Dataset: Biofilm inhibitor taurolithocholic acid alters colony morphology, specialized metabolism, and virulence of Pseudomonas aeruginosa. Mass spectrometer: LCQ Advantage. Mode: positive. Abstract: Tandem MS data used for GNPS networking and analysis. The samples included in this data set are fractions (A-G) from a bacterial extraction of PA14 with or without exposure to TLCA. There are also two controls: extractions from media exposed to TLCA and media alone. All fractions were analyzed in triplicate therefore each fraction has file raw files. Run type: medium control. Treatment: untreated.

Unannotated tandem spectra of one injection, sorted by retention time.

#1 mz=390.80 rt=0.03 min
112.49   50, 148.87   999, 166.64   502, 260.33   236, 278.61   737

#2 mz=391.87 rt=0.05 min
111.75   21, 112.61   56, 148.90   786, 166.66   343, 259.65   134, 260.44   503, 277.45   22, 278.64   999

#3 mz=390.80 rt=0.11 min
112.54   37, 148.88   999, 166.65   577, 259.36   22, 260.36   251, 278.64   831

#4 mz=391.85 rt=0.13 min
112.61   74, 148.86   868, 166.69   283, 259.01   57, 260.37   669, 278.02   59, 278.67   999, 279.59   23

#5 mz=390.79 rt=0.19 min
112.59   53, 148.85   999, 166.67   540, 259.17   21, 259.79   35, 260.52   224, 278.65   787

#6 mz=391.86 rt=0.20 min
111.59   24, 112.59   56, 148.86   792, 166.66   280, 260.35   730, 278.62   999, 279.51   22

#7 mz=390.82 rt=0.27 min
112.30   30, 148.85   999, 166.63   452, 259.91   46, 260.54   198, 277.98   74, 278.69   680

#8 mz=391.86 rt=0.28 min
112.66   43, 148.87   650, 166.66   278, 258.48   21, 259.38   79, 260.38   574, 277.84   47, 278.65   999

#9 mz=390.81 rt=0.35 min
112.44   67, 148.85   999, 165.92   27, 166.65   418, 258.83   28, 259.91   80, 260.52   197, 278.64   757

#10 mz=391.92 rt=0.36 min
112.49   50, 148.85   832, 166.03   38, 166.71   315, 258.20   28, 258.87   20, 260.29   767, 277.73   25, 278.65   999, 279.58   33

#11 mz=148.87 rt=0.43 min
72.68   16, 102.82   28, 104.00   21, 104.78   46, 106.96   6, 129.66   16, 130.75   62, 132.20   53, 148.88   999

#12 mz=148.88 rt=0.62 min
72.16   11, 93.10   20, 105.00   13, 120.65   42, 121.50   31, 130.71   47, 148.85   999

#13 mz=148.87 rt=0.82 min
72.57   19, 92.82   12, 104.88   21, 106.80   16, 116.24   12, 121.94   25, 130.66   41, 135.82   63, 148.80   999

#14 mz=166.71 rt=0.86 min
82.78   54, 104.71   43, 110.86   145, 120.78   49, 122.89   24, 130.66   22, 138.63   29, 148.74   714, 151.63   22, 166.79   999

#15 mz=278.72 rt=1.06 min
116.58   58, 148.74   150, 166.53   382, 202.40   27, 204.56   999, 222.94   22, 257.67   110, 259.88   25, 260.68   87, 278.83   678

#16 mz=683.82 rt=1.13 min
238.17   77, 284.46   71, 342.45   83, 354.80   130, 358.17   370, 428.05   67, 428.68   999, 444.46   87, 488.60   53, 683.50   82

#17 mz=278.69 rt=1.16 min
106.27   68, 148.88   316, 166.64   247, 178.93   153, 183.98   76, 203.37   68, 204.55   999, 220.68   75, 260.78   317, 278.94   362

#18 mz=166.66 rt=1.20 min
83.59   27, 104.66   81, 106.71   34, 110.90   45, 120.74   79, 138.66   69, 147.15   29, 148.68   705, 149.32   36, 166.85   999

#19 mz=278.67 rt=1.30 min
148.83   297, 166.68   507, 203.28   127, 204.37   999, 220.81   102, 224.88   72, 232.64   54, 233.84   94, 260.73   164, 278.84   185

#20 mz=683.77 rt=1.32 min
267.00   41, 284.61   52, 298.04   64, 354.68   183, 358.48   192, 428.19   35, 428.79   999, 444.61   45, 650.60   51, 683.85   49

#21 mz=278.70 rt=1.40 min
148.84   999, 166.66   946, 178.85   186, 189.74   124, 203.87   176, 204.56   935, 231.73   187, 248.56   227, 260.67   385, 278.73   122

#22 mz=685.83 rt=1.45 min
354.83   81, 355.79   113, 357.05   93, 358.40   124, 359.54   128, 360.58   102, 428.72   551, 429.73   999, 430.78   416, 685.77   107

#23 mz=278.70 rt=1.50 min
148.76   585, 152.63   99, 166.74   536, 188.83   77, 204.42   999, 217.87   80, 235.09   128, 260.22   326, 260.95   87, 278.80   564

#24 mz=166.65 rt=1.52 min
96.68   98, 104.64   53, 118.71   49, 119.64   26, 120.73   59, 122.91   47, 138.62   74, 139.24   31, 148.71   892, 166.79   999

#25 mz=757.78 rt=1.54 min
266.73   94, 280.79   128, 282.42   69, 298.43   999, 344.60   67, 354.72   94, 358.36   280, 428.69   586, 502.14   60, 502.75   432

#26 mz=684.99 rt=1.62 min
284.57   78, 354.71   166, 358.47   228, 359.52   178, 371.81   64, 427.95   55, 428.72   919, 429.78   999, 666.54   44, 684.80   150

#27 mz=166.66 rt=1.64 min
59.69   50, 94.82   54, 96.84   50, 104.62   58, 106.67   81, 108.78   52, 124.71   52, 138.80   149, 148.80   862, 166.83   999

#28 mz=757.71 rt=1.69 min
238.10   49, 266.74   251, 280.92   102, 282.50   59, 298.41   999, 354.91   86, 358.44   273, 414.79   87, 428.67   251, 502.68   707

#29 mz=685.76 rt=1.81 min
298.18   59, 354.76   112, 355.79   114, 358.47   182, 359.48   122, 360.44   46, 428.79   824, 429.73   999, 430.79   424, 444.97   50

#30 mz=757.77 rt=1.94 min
266.82   81, 280.86   99, 282.48   109, 297.56   85, 298.47   999, 354.86   153, 358.35   278, 414.70   100, 428.67   307, 502.67   646

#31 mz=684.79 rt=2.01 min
224.80   35, 284.61   49, 285.54   53, 354.67   103, 358.42   263, 359.40   75, 428.75   999, 429.74   485, 444.80   54, 666.52   78

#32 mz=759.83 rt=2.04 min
280.87   201, 282.01   237, 298.49   999, 299.50   431, 358.54   181, 428.77   327, 429.84   259, 502.64   433, 503.69   771, 504.64   332

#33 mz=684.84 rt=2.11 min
284.70   34, 354.82   161, 355.78   43, 358.43   185, 428.78   999, 429.77   439, 444.60   40, 666.66   40, 667.66   32, 684.81   69

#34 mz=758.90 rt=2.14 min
280.76   216, 282.08   161, 297.91   234, 298.57   909, 358.32   117, 428.75   582, 429.76   264, 502.66   999, 503.72   392, 740.48   213

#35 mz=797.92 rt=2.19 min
575.39   163, 723.57   384, 780.00   999

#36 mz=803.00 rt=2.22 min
390.38   258, 398.20   304, 412.86   999, 433.09   562, 644.10   246, 728.12   403, 736.12   684, 736.90   301, 755.60   276, 785.02   298

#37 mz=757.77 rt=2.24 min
280.74   299, 282.74   190, 296.63   319, 297.68   661, 298.45   999, 342.19   274, 358.03   266, 428.44   288, 502.72   231, 740.28   257

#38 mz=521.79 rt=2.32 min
242.67   202, 302.78   80, 356.87   93, 488.58   34, 502.83   132, 504.35   142, 522.00   999

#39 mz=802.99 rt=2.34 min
413.08   292, 444.11   316, 503.69   164, 541.74   52, 696.84   434, 717.49   999, 784.02   133

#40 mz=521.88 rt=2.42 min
266.69   349, 298.47   764, 301.41   244, 339.55   298, 408.86   389, 409.61   291, 476.00   344, 489.47   725, 505.10   223, 521.94   999

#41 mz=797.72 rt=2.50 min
403.04   470, 428.90   128, 454.94   87, 460.75   72, 573.98   431, 575.67   31, 701.69   108, 753.20   226, 781.23   999, 797.98   129

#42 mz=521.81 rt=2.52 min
243.82   343, 388.85   223, 390.38   228, 394.48   298, 395.44   243, 409.77   999, 431.36   271, 440.00   997, 474.21   406, 522.04   552

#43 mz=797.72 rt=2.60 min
635.16   366, 668.34   319, 703.17   377, 778.99   76, 779.74   999, 798.09   199

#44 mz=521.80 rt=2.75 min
211.75   116, 298.08   263, 300.39   445, 333.97   110, 343.55   165, 390.71   999, 395.37   248, 409.70   875, 504.70   330, 521.98   421

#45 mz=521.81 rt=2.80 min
298.51   234, 299.35   132, 300.29   178, 390.73   387, 395.71   527, 406.04   160, 409.79   999, 478.64   139, 504.17   299, 521.96   371

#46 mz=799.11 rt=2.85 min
237.22   144, 393.98   207, 395.39   325, 559.20   85, 669.00   52, 780.99   186, 799.30   999

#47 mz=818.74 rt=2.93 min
293.08   256, 455.05   634, 670.92   462, 681.64   188, 687.93   197, 701.22   421, 729.82   591, 746.78   999, 787.16   209, 818.85   275

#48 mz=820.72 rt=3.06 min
289.79   169, 366.80   88, 488.51   208, 507.85   190, 594.25   126, 674.10   125, 675.03   69, 742.99   999, 776.93   152

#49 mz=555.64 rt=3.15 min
327.73   822, 370.33   543, 371.69   632, 390.70   609, 398.22   612, 463.82   999, 489.78   494, 537.68   825, 538.64   910, 546.41   668

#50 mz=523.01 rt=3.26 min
221.59   118, 298.69   91, 306.23   127, 351.17   201, 390.63   456, 402.32   180, 409.83   351, 434.73   93, 504.97   280, 523.01   999

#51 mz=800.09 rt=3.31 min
325.05   142, 470.40   72, 571.08   190, 637.00   297, 651.60   456, 652.67   53, 663.35   98, 710.77   551, 785.02   271, 800.21   999

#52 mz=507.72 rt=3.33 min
278.91   249, 337.37   397, 382.68   309, 391.02   278, 391.93   999, 410.26   424, 430.79   297, 450.91   295, 475.76   379, 508.05   357

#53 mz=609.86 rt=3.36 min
238.44   45, 284.64   83, 298.32   113, 354.73   999, 370.67   69, 372.45   54, 386.41   211, 576.49   70, 592.82   46, 609.89   230

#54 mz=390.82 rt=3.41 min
112.47   70, 148.88   999, 162.78   47, 166.06   21, 166.66   501, 180.68   33, 260.37   297, 277.78   36, 278.65   907

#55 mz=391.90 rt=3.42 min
111.71   20, 112.70   41, 148.87   732, 149.74   25, 162.95   38, 166.66   243, 180.52   21, 259.39   49, 260.39   573, 278.64   999

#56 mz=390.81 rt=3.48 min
112.41   46, 148.86   999, 162.99   35, 166.62   434, 180.66   41, 259.15   28, 260.34   316, 277.89   37, 278.66   808

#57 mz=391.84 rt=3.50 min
112.56   87, 148.87   726, 166.65   348, 257.67   25, 259.14   59, 260.33   712, 277.17   35, 278.63   999

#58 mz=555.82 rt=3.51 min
260.37   68, 325.65   104, 327.70   91, 390.74   999, 424.86   73, 519.92   58, 523.80   70, 537.60   72, 550.36   91, 555.90   154

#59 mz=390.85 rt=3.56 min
112.61   32, 148.85   999, 162.73   52, 166.65   552, 259.49   48, 260.36   243, 278.63   958

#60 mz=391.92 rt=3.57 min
112.57   56, 148.86   629, 162.92   25, 166.66   277, 180.67   27, 258.76   40, 259.82   90, 260.45   604, 278.64   999

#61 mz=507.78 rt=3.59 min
165.86   643, 317.16   498, 363.62   343, 381.52   999, 391.61   699, 400.34   708, 408.55   339, 489.04   628, 490.00   907, 507.97   724

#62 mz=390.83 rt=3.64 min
112.06   20, 112.67   28, 148.85   999, 162.81   51, 166.60   599, 180.66   48, 259.60   67, 260.41   258, 278.63   976

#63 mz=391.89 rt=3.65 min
112.62   50, 148.87   684, 149.66   22, 162.88   23, 166.64   301, 180.54   28, 258.54   46, 260.36   647, 278.62   999, 390.01   36

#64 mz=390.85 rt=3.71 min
112.44   47, 148.88   999, 162.84   30, 166.63   520, 180.62   26, 259.24   22, 260.33   264, 277.82   35, 278.65   802

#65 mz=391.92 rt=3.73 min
111.94   22, 112.66   62, 148.91   659, 162.90   20, 166.68   267, 180.67   21, 258.81   36, 260.32   580, 278.63   999

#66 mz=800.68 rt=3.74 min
425.35   999, 427.08   349, 539.10   308, 539.86   105, 581.29   50, 605.11   282, 680.82   170, 800.32   622

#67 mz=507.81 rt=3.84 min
165.10   338, 165.87   503, 341.99   338, 366.16   281, 386.46   601, 390.93   963, 391.83   999, 395.69   405, 490.69   573, 508.12   883

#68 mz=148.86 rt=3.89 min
61.81   16, 85.76   59, 105.50   27, 107.03   8, 116.86   15, 121.88   8, 129.61   30, 130.55   75, 132.93   36, 148.86   999

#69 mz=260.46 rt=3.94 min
108.77   212, 144.96   316, 154.46   413, 178.82   143, 182.54   503, 200.86   135, 225.94   143, 232.91   375, 242.17   694, 243.25   999

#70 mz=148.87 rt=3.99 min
72.69   49, 85.70   39, 92.69   13, 99.95   11, 116.65   34, 121.80   11, 130.63   53, 132.00   13, 132.82   16, 148.82   999

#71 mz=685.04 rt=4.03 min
354.81   107, 355.83   86, 358.39   154, 359.39   179, 428.78   999, 429.76   776, 445.60   60, 460.95   84, 666.64   58, 684.89   229

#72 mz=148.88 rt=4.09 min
85.84   19, 116.61   20, 122.82   28, 130.38   46, 134.48   28, 148.85   999

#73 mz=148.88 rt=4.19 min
72.97   15, 95.84   15, 106.89   19, 116.42   88, 129.30   61, 130.46   68, 132.54   28, 134.35   13, 148.87   999

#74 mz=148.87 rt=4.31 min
42.76   20, 72.93   29, 85.75   43, 101.85   16, 106.59   30, 116.50   165, 130.65   30, 134.39   82, 148.83   999

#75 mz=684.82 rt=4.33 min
354.86   128, 355.60   59, 358.43   92, 359.51   104, 373.48   35, 428.71   999, 429.76   490, 460.66   33, 666.54   50, 684.68   55

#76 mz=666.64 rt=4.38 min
437.92   559, 462.78   336, 524.44   617, 551.06   300, 564.81   377, 574.35   561, 634.50   52, 643.08   999, 648.03   342, 649.31   213

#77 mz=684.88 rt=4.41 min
354.81   117, 358.47   246, 359.35   71, 428.74   999, 429.77   550, 444.69   44, 460.52   61, 461.38   41, 666.39   60, 684.95   143

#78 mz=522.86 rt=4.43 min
254.38   65, 334.81   88, 357.73   64, 390.79   290, 395.90   171, 409.60   999, 410.70   350, 487.18   65, 504.47   82, 523.01   69

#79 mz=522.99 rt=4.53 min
262.71   49, 360.54   48, 390.34   168, 391.78   75, 395.55   168, 396.29   146, 409.59   999, 410.62   525, 478.93   49, 522.89   576

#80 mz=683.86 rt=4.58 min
284.50   21, 354.75   122, 357.64   22, 358.48   277, 372.33   44, 428.73   999, 444.71   29, 460.45   48, 488.55   21, 683.83   102

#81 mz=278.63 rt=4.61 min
148.69   629, 166.62   999, 180.74   335, 202.42   162, 203.51   149, 204.52   245, 227.42   245, 232.34   182, 260.62   425, 278.92   890

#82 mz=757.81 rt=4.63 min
266.71   103, 280.86   129, 297.70   79, 298.47   999, 344.44   104, 358.46   210, 372.54   77, 414.74   146, 428.73   537, 502.65   602

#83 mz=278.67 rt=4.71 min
148.30   100, 149.04   173, 166.63   552, 175.39   84, 204.54   999, 221.47   107, 259.26   164, 260.36   461, 261.32   119, 278.78   888

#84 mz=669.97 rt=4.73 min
432.89   229, 522.87   198, 537.84   144, 577.84   207, 581.81   258, 593.63   166, 604.57   481, 606.07   276, 639.30   249, 669.92   999

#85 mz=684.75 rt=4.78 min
284.59   31, 354.80   116, 358.48   189, 359.45   55, 370.62   33, 428.79   999, 429.77   259, 444.70   33, 446.17   36, 460.30   34

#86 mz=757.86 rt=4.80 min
266.92   61, 280.73   78, 282.64   113, 298.48   999, 312.51   63, 354.65   79, 358.43   177, 414.68   120, 428.72   443, 502.64   490

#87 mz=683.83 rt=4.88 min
284.62   21, 298.55   23, 354.75   116, 358.39   321, 372.60   37, 428.14   25, 428.74   999, 444.76   22, 460.54   21, 683.84   101

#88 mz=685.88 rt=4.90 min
354.88   123, 355.75   61, 356.78   59, 358.40   187, 359.34   173, 360.43   167, 428.76   933, 429.80   999, 430.77   682, 685.86   162

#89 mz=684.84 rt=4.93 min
354.87   98, 355.71   36, 357.68   51, 358.54   60, 359.51   69, 428.74   999, 429.76   296, 444.83   37, 459.84   33, 684.92   58

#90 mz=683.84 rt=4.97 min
284.60   29, 354.78   117, 358.48   325, 372.49   39, 428.74   999, 444.50   30, 460.22   34, 683.86   90

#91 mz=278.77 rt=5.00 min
148.73   211, 166.63   740, 203.20   86, 204.53   999, 220.96   115, 223.65   76, 242.55   108, 250.88   81, 260.63   166, 278.91   393

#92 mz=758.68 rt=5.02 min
280.82   147, 282.04   54, 297.49   36, 298.43   781, 312.52   64, 358.29   184, 428.79   440, 502.68   999, 503.70   59, 740.54   134

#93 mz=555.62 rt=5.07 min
198.82   315, 327.76   496, 370.54   304, 371.63   999, 427.52   445, 530.51   318, 531.48   893, 537.09   422, 538.27   401, 555.94   749

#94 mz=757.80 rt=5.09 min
266.85   46, 280.87   121, 282.57   56, 298.45   999, 312.35   73, 324.88   48, 358.30   188, 414.70   91, 428.77   299, 502.65   490

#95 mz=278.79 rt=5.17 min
148.73   318, 166.73   396, 167.60   59, 204.48   999, 209.71   73, 217.62   102, 259.77   54, 260.71   198, 264.54   112, 278.74   242

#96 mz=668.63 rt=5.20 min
370.62   497, 474.65   608, 523.90   839, 547.67   359, 567.87   526, 569.71   331, 623.88   438, 632.33   606, 636.90   461, 668.81   999

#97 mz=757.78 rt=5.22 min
280.97   198, 282.43   101, 297.71   57, 298.44   999, 354.81   98, 358.28   236, 414.72   79, 428.81   275, 502.69   944, 740.61   55

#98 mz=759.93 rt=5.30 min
298.08   666, 298.71   902, 299.57   681, 300.47   549, 428.80   456, 429.71   452, 502.73   592, 503.63   999, 504.62   648, 741.34   362

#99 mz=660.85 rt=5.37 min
227.90   370, 443.60   292, 455.76   646, 491.79   403, 506.33   476, 532.85   999, 547.81   438, 565.11   317, 602.40   994, 630.85   908

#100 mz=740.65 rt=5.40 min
544.99   268, 577.34   113, 581.61   148, 668.31   108, 686.61   332, 693.73   267, 695.45   245, 712.92   216, 723.84   232, 740.97   999

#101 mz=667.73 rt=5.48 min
237.60   237, 392.24   501, 579.76   453, 582.88   185, 601.24   999, 613.23   431, 623.44   559, 640.03   62, 650.08   143, 667.98   311

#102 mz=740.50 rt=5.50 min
367.90   161, 569.75   126, 577.63   183, 581.04   205, 581.76   102, 621.28   238, 637.38   999, 648.60   238, 696.46   92, 720.32   236

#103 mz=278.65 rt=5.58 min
148.79   554, 166.59   679, 204.55   999, 214.70   231, 217.69   148, 246.10   143, 250.63   201, 259.95   277, 260.72   478, 278.87   338

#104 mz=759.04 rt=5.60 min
297.93   140, 298.59   943, 299.56   301, 354.78   102, 358.24   137, 359.48   122, 428.77   558, 502.76   999, 503.76   463, 758.88   163

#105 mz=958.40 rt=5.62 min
333.54   218, 502.98   165, 774.64   139, 783.78   138, 810.75   386, 812.67   153, 850.79   222, 925.82   175, 941.18   999, 958.28   128

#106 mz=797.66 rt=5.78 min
544.46   139, 580.84   289, 583.19   159, 600.00   192, 631.90   243, 668.84   273, 704.97   204, 712.82   999, 738.28   386, 766.28   170

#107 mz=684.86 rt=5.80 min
354.82   73, 358.37   169, 372.64   48, 428.76   999, 429.75   414, 444.73   74, 460.38   44, 666.49   47, 683.14   52, 684.97   77

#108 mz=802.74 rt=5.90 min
430.44   656, 446.01   341, 543.31   333, 563.20   562, 643.67   298, 653.30   547, 690.84   611, 713.11   578, 716.39   552, 802.91   999

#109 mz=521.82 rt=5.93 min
297.51   38, 333.55   75, 349.62   33, 351.41   100, 365.11   27, 394.85   55, 395.58   455, 408.85   25, 409.64   999, 521.86   136

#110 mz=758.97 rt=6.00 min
298.02   333, 298.64   338, 299.47   114, 354.65   87, 358.37   153, 428.72   500, 429.77   199, 502.73   999, 503.70   437, 740.54   96

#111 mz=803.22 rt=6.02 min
412.78   999, 594.92   101, 690.46   209, 705.86   205, 742.66   335, 756.63   267, 769.81   145, 771.11   105, 793.33   216, 803.11   105

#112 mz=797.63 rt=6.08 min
543.32   395, 557.48   315, 595.55   429, 649.24   502, 708.88   385, 748.98   987, 761.87   603, 769.24   307, 779.03   284, 797.72   999

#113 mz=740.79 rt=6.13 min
512.39   381, 523.89   198, 581.81   423, 593.96   139, 613.39   242, 626.33   417, 704.92   226, 724.37   62, 731.29   335, 740.86   999

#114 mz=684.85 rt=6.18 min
298.47   30, 354.78   99, 355.54   29, 358.52   162, 359.43   43, 428.76   999, 429.79   380, 650.29   32, 682.91   29, 684.80   39

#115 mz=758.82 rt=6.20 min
280.80   204, 298.52   999, 299.65   98, 358.53   203, 428.77   541, 429.71   88, 502.10   88, 502.74   786, 503.72   177, 740.54   123

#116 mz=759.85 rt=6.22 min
280.85   160, 298.51   999, 299.45   313, 300.51   265, 358.51   161, 428.78   334, 429.77   438, 502.68   479, 503.67   826, 504.68   311

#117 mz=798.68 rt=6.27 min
538.11   182, 563.80   394, 595.15   266, 650.54   711, 708.71   271, 723.32   399, 731.81   284, 737.87   831, 738.95   221, 798.93   999

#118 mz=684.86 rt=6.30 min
284.54   56, 354.85   78, 355.80   40, 358.37   193, 359.48   60, 373.33   37, 428.75   999, 429.75   419, 683.06   34, 684.97   73
